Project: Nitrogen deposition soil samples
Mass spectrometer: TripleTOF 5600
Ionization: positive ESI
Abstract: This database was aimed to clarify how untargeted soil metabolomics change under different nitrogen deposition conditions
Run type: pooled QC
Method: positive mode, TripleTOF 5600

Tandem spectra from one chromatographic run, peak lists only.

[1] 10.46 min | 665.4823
'100.112' '6';
'364.357' '5';
'366.374' '5';
'381.385' '25';
'383.399' '22';
'418.253' '2';
'474.315' '13';
'530.375' '12';
'586.437' '23';
'647.643' '100'

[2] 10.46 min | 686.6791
'105.070' '8';
'106.073' '2';
'117.070' '2';
'131.085' '2';
'355.301' '4';
'356.303' '5';
'368.300' '2';
'384.326' '21';
'385.330' '28';
'386.341' '30';
'387.344' '84';
'401.353' '13';
'402.357' '22';
'403.368' '13';
'404.372' '21';
'668.615' '100';
'669.607' '3';
'669.634' '2'

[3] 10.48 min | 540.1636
'73.048' '14';
'147.066' '36';
'148.068' '11';
'149.063' '16';
'207.033' '12';
'221.083' '7';
'223.081' '6';
'248.986' '17';
'265.022' '24';
'267.020' '12';
'281.050' '70';
'282.052' '37';
'283.050' '100';
'284.050' '38';
'285.048' '53';
'299.061' '7';
'326.970' '24';
'328.967' '14';
'329.965' '10';
'330.964' '18';
'343.019' '9';
'345.013' '17';
'417.031' '13';
'418.042' '10';
'419.031' '22';
'507.105' '55';
'523.136' '33';
'540.166' '42'

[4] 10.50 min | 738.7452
'74.097' '6';
'100.113' '2';
'364.346' '2';
'364.364' '3';
'366.367' '6';
'381.385' '12';
'383.401' '14';
'647.642' '100';
'665.651' '74';
'685.546' '2';
'736.520' '14';
'736.584' '5'

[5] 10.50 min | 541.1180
'73.048' '2';
'147.060' '3';
'148.069' '1';
'149.063' '4';
'223.080' '1';
'224.068' '1';
'268.007' '1';
'281.047' '2';
'282.051' '7';
'283.046' '12';
'284.047' '11';
'285.045' '5';
'285.062' '2';
'286.031' '1';
'286.047' '3';
'328.951' '2';
'329.969' '9';
'331.988' '2';
'343.025' '1';
'344.016' '3';
'346.008' '1';
'398.295' '1';
'418.031' '3';
'419.034' '5';
'420.033' '4';
'508.103' '11';
'524.114' '1';
'541.117' '100'

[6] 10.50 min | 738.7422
'74.098' '7';
'276.265' '3';
'381.384' '9';
'383.399' '10';
'629.644' '2';
'647.639' '100';
'665.654' '66';
'703.631' '3';
'721.579' '4';
'738.745' '8'

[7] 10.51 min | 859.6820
'116.969' '3';
'195.036' '29';
'381.386' '6';
'383.399' '11';
'647.647' '100';
'665.654' '95';
'666.654' '3';
'859.677' '30'

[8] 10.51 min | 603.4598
'263.161' '4';
'324.211' '3';
'362.180' '7';
'362.192' '3';
'395.367' '4';
'418.248' '36';
'427.243' '3';
'427.263' '8';
'474.312' '98';
'474.354' '7';
'530.368' '68';
'530.408' '2';
'568.496' '4';
'585.522' '6';
'586.434' '100';
'587.414' '5';
'603.465' '10'

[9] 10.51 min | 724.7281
'100.112' '2';
'364.354' '3';
'366.372' '4';
'381.383' '15';
'383.401' '15';
'647.643' '100';
'648.643' '2';
'665.651' '66';
'666.639' '2'

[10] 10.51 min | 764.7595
'100.111' '4';
'364.363' '5';
'366.386' '2';
'381.392' '13';
'383.406' '17';
'647.597' '4';
'647.638' '77';
'647.686' '17';
'648.649' '3';
'665.653' '100';
'665.716' '6';
'666.658' '4';
'685.607' '4';
'707.571' '4';
'746.597' '6';
'747.609' '6';
'748.528' '29';
'748.574' '7'

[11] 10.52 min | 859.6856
'116.970' '3';
'134.978' '2';
'195.037' '24';
'269.250' '4';
'270.251' '2';
'381.382' '6';
'383.397' '8';
'642.414' '3';
'647.645' '100';
'665.653' '81';
'859.688' '19'

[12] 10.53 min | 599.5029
'67.057' '14';
'69.073' '14';
'71.086' '3';
'80.053' '26';
'81.073' '19';
'95.087' '26';
'109.100' '9';
'111.114' '4';
'123.116' '14';
'133.103' '10';
'244.824' '6';
'257.231' '20';
'363.283' '24';
'426.394' '17';
'507.566' '9';
'536.506' '96';
'563.512' '39';
'563.546' '30';
'563.591' '39';
'564.463' '49';
'564.512' '30';
'565.497' '20';
'581.513' '100';
'581.538' '30';
'599.498' '36'

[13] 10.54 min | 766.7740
'100.115' '6';
'102.128' '100';
'381.381' '7';
'382.390' '11';
'383.389' '15';
'384.406' '15';
'395.182' '9';
'449.321' '5';
'451.349' '7';
'590.513' '5';
'599.508' '5';
'647.644' '49';
'648.632' '6';
'648.657' '9';
'649.644' '43';
'649.687' '5';
'665.652' '58';
'666.620' '6';
'666.668' '22';
'667.663' '40';
'707.572' '9';
'708.599' '19';
'731.554' '5';
'731.638' '5';
'748.593' '23';
'749.573' '5';
'749.600' '12';
'766.770' '43'

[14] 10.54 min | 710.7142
'100.113' '4';
'364.356' '6';
'366.374' '5';
'381.384' '17';
'383.399' '16';
'647.644' '100';
'648.653' '2';
'665.655' '68'

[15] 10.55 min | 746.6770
'355.305' '3';
'384.325' '38';
'386.335' '3';
'387.340' '2';
'401.350' '32';
'665.598' '100';
'666.587' '2';
'666.611' '2';
'668.622' '3';
'669.619' '19';
'683.609' '22';
'687.630' '6';
'701.616' '44';
'729.644' '3';
'746.676' '5'

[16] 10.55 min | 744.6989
'283.225' '5';
'311.257' '15';
'339.296' '3';
'355.296' '2';
'384.323' '19';
'386.339' '27';
'401.350' '18';
'403.367' '16';
'547.472' '15';
'565.471' '2';
'565.493' '4';
'667.609' '100';
'685.621' '33';
'744.688' '19'

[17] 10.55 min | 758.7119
'74.099' '36';
'86.099' '3';
'102.130' '4';
'184.071' '14';
'383.246' '5';
'384.318' '17';
'384.334' '8';
'384.344' '8';
'386.339' '69';
'395.358' '16';
'401.353' '48';
'403.372' '20';
'414.390' '8';
'547.481' '6';
'617.546' '9';
'665.624' '5';
'667.603' '54';
'667.629' '40';
'681.581' '5';
'685.588' '7';
'685.628' '28';
'687.547' '4';
'695.628' '23';
'705.513' '5';
'722.570' '2';
'723.571' '5';
'723.600' '17';
'758.710' '100'

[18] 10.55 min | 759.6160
'74.098' '96';
'184.072' '39';
'281.047' '19';
'281.063' '11';
'342.021' '13';
'387.348' '18';
'394.365' '27';
'395.369' '32';
'396.384' '34';
'401.365' '18';
'402.358' '14';
'403.358' '18';
'411.361' '14';
'583.541' '41';
'665.594' '59';
'667.604' '12';
'668.609' '100';
'668.635' '32';
'682.590' '18';
'683.603' '24';
'686.602' '54';
'696.525' '24';
'696.549' '12';
'696.676' '45';
'700.588' '12';
'701.602' '12';
'724.588' '28';
'741.585' '25'

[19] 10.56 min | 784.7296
'100.112' '6';
'384.326' '12';
'386.344' '16';
'401.351' '17';
'403.369' '15';
'604.533' '6';
'667.607' '100';
'667.658' '4';
'685.620' '36';
'749.617' '4';
'766.519' '4';
'766.566' '3';
'766.595' '8';
'784.723' '39'

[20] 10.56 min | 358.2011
'46.066' '16';
'46.073' '20';
'80.050' '100';
'83.086' '5'

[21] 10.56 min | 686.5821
'105.070' '5';
'356.299' '2';
'384.327' '9';
'385.328' '12';
'386.341' '16';
'387.344' '31';
'401.353' '6';
'402.354' '12';
'403.366' '7';
'404.370' '10';
'668.614' '100';
'669.605' '2'

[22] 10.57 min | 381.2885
'94.067' '35';
'136.110' '19';
'136.115' '5';
'213.104' '64';
'255.150' '63';
'297.193' '45';
'297.216' '8';
'339.241' '100';
'381.286' '82'

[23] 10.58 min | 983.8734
'364.357' '12';
'364.377' '2';
'367.294' '2';
'381.382' '33';
'384.321' '15';
'401.349' '24';
'645.622' '18';
'664.538' '4';
'665.602' '100';
'665.663' '2';
'666.612' '8';
'683.594' '10';
'683.645' '4';
'947.864' '4';
'965.791' '5';
'965.817' '3';
'965.858' '22';
'983.878' '87'

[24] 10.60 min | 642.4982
'80.051' '7';
'276.232' '20';
'318.278' '21';
'339.246' '7';
'341.292' '2';
'360.326' '54';
'381.292' '6';
'521.408' '2';
'563.456' '100';
'624.581' '4'

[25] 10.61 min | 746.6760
'355.296' '3';
'367.303' '4';
'384.324' '35';
'386.332' '2';
'401.350' '33';
'665.592' '100';
'666.596' '2';
'668.634' '4';
'669.617' '9';
'683.563' '3';
'683.603' '20';
'701.615' '49';
'702.626' '4';
'723.602' '40';
'746.677' '7'

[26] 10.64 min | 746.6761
'355.292' '2';
'367.306' '2';
'384.326' '32';
'385.334' '3';
'401.351' '27';
'665.597' '100';
'666.600' '2';
'669.636' '4';
'683.611' '22';
'687.647' '2';
'693.634' '2';
'701.618' '46';
'723.600' '36';
'729.671' '2';
'746.687' '7'

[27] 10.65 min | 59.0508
'41.044' '3';
'42.012' '18';
'42.893' '4';
'43.021' '100';
'44.027' '3';
'51.994' '3';
'59.049' '9'

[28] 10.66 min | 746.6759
'131.084' '2';
'355.301' '6';
'367.299' '2';
'384.326' '39';
'401.353' '40';
'402.360' '2';
'554.498' '2';
'663.511' '2';
'665.594' '100';
'666.595' '2';
'668.628' '2';
'669.624' '6';
'683.609' '24';
'684.612' '2';
'687.630' '3';
'693.622' '7';
'701.617' '48';
'729.641' '3';
'746.681' '8'

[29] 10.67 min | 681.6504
'100.112' '5';
'364.358' '10';
'381.383' '40';
'645.627' '100';
'646.631' '2';
'663.637' '30';
'681.645' '53'

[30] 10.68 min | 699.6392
'105.069' '6';
'122.113' '3';
'262.254' '2';
'263.254' '7';
'338.344' '2';
'354.341' '3';
'382.310' '6';
'384.324' '36';
'384.344' '8';
'386.346' '2';
'398.352' '8';
'399.344' '13';
'400.358' '56';
'401.357' '25';
'403.357' '7';
'415.371' '5';
'417.382' '22';
'418.372' '2';
'501.488' '2';
'519.500' '3';
'627.553' '5';
'663.587' '22';
'664.625' '7';
'681.552' '15';
'681.594' '34';
'681.630' '100';
'682.613' '4'

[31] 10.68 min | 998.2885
'221.084' '6';
'223.062' '12';
'266.996' '21';
'281.051' '34';
'297.082' '9';
'341.022' '54';
'355.067' '81';
'359.030' '6';
'369.130' '9';
'371.102' '91';
'371.141' '4';
'415.041' '16';
'429.089' '87';
'445.108' '17';
'445.123' '47';
'503.110' '37';
'519.140' '7';
'639.582' '4';
'663.597' '4';
'665.590' '6';
'665.618' '4';
'667.153' '8';
'681.593' '15';
'963.239' '25';
'963.274' '7';
'981.847' '33';
'981.884' '19';
'998.284' '100'

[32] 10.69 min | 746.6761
'355.296' '3';
'367.299' '3';
'384.326' '37';
'401.353' '33';
'665.596' '100';
'666.603' '3';
'669.619' '3';
'683.607' '18';
'684.617' '2';
'701.618' '43';
'746.666' '5'

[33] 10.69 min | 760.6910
'355.299' '5';
'384.325' '41';
'395.374' '5';
'401.350' '31';
'665.597' '100';
'683.607' '21';
'701.618' '52';
'702.636' '2'

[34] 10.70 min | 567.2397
'116.969' '3';
'195.035' '23';
'567.239' '100'

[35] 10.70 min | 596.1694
'57.070' '5';
'73.046' '7';
'81.069' '6';
'91.055' '6';
'95.088' '11';
'109.096' '20';
'207.030' '12';
'221.078' '8';
'221.093' '6';
'266.996' '37';
'279.229' '17';
'281.051' '28';
'289.243' '11';
'307.249' '18';
'309.249' '4';
'313.115' '15';
'355.066' '100';
'411.350' '13';
'561.491' '20';
'578.552' '25';
'578.581' '10'

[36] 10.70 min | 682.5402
'100.113' '4';
'361.277' '5';
'364.354' '4';
'365.362' '4';
'381.386' '11';
'382.386' '25';
'628.636' '3';
'645.636' '3';
'646.630' '100';
'664.640' '28';
'682.535' '4'

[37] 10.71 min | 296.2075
'45.038' '43';
'55.060' '9';
'57.072' '19';
'59.057' '3';
'73.030' '100';
'89.062' '84';
'101.097' '17';
'102.129' '3';
'117.096' '5';
'133.086' '42';
'145.123' '12';
'149.023' '27';
'195.126' '24';
'205.109' '2';
'251.184' '61'

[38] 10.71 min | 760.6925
'276.272' '3';
'355.297' '2';
'383.399' '3';
'384.326' '34';
'401.351' '29';
'665.593' '100';
'665.669' '2';
'683.584' '7';
'683.607' '11';
'683.638' '3';
'701.615' '48';
'710.618' '3'

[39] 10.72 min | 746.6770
'276.268' '7';
'355.296' '3';
'384.324' '34';
'401.349' '37';
'665.590' '100';
'669.612' '3';
'683.608' '21';
'693.619' '2';
'701.615' '52';
'746.675' '6'

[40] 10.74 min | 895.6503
'116.969' '12';
'195.035' '72';
'384.304' '8';
'401.359' '18';
'665.566' '11';
'665.597' '38';
'683.615' '18';
'701.602' '50';
'701.643' '24';
'738.505' '3';
'738.539' '19';
'738.565' '57';
'895.649' '100'

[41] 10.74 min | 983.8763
'384.323' '12';
'401.328' '3';
'401.354' '15';
'664.598' '6';
'665.598' '80';
'666.591' '3';
'683.589' '7';
'683.620' '8';
'930.710' '2';
'947.828' '3';
'947.864' '4';
'965.836' '10';
'965.873' '9';
'965.919' '3';
'966.845' '3';
'983.871' '100'

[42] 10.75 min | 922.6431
'97.027' '4';
'97.100' '6';
'145.051' '10';
'145.063' '3';
'163.114' '5';
'195.038' '12';
'337.281' '8';
'339.281' '3';
'369.264' '46';
'381.262' '21';
'387.272' '100';
'399.272' '6';
'409.302' '11';
'427.315' '18';
'549.497' '7';
'563.501' '17';
'725.547' '15';
'725.581' '11';
'743.592' '19';
'751.538' '16';
'841.676' '16';
'887.576' '13';
'922.635' '13'

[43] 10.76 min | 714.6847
'105.069' '3';
'163.075' '5';
'314.259' '3';
'384.327' '11';
'386.315' '2';
'386.345' '28';
'387.337' '19';
'403.356' '20';
'404.378' '9';
'412.363' '9';
'413.345' '7';
'413.366' '2';
'414.359' '5';
'414.376' '7';
'430.365' '7';
'534.502' '3';
'665.581' '6';
'669.627' '24';
'678.593' '8';
'696.603' '23';
'696.636' '100'

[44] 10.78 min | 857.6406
'195.038' '7';
'299.241' '12';
'413.378' '11';
'413.397' '14';
'445.387' '7';
'579.526' '17';
'659.579' '34';
'663.519' '14';
'663.622' '18';
'695.604' '18';
'738.535' '90';
'738.567' '59';
'738.673' '10';
'741.603' '5';
'857.628' '100'

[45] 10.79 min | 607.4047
'83.084' '4';
'95.085' '4';
'107.088' '2';
'116.969' '18';
'118.982' '3';
'129.057' '5';
'134.977' '6';
'195.037' '100';
'239.151' '8';
'320.280' '6';
'572.469' '9';
'589.478' '8';
'589.494' '5';
'589.520' '3';
'589.542' '5';
'590.479' '5'

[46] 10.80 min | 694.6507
'97.065' '3';
'100.111' '2';
'109.065' '3';
'227.182' '3';
'255.213' '3';
'383.394' '4';
'384.400' '10';
'395.379' '5';
'409.404' '3';
'410.402' '2';
'410.423' '4';
'410.451' '2';
'413.378' '100';
'414.390' '3';
'641.643' '4';
'649.675' '5';
'659.617' '2';
'676.552' '2';
'676.605' '8';
'676.679' '49'

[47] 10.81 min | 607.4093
'95.083' '4';
'116.967' '10';
'152.991' '5';
'195.034' '100';
'252.260' '3';
'528.501' '9';
'607.416' '19'

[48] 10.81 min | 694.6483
'100.109' '3';
'384.390' '13';
'410.439' '4';
'413.381' '100';
'421.345' '5';
'495.250' '4';
'649.664' '9';
'676.594' '6';
'676.677' '48';
'677.578' '5'

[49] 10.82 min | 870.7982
'46.068' '4';
'395.358' '6';
'413.377' '100';
'414.384' '3';
'458.416' '8';
'458.434' '36';
'458.455' '7';
'458.476' '5';
'835.629' '13';
'852.694' '9'

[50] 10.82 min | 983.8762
'384.325' '19';
'401.351' '25';
'665.594' '100';
'666.601' '2';
'683.607' '19';
'947.851' '15';
'965.861' '34';
'983.869' '75'

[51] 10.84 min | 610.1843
'73.048' '10';
'147.066' '9';
'221.085' '27';
'265.020' '3';
'267.000' '32';
'281.051' '28';
'326.965' '6';
'355.070' '100';
'371.101' '3';
'400.986' '14';
'415.037' '8';
'489.057' '3';
'577.131' '2';
'610.183' '55'
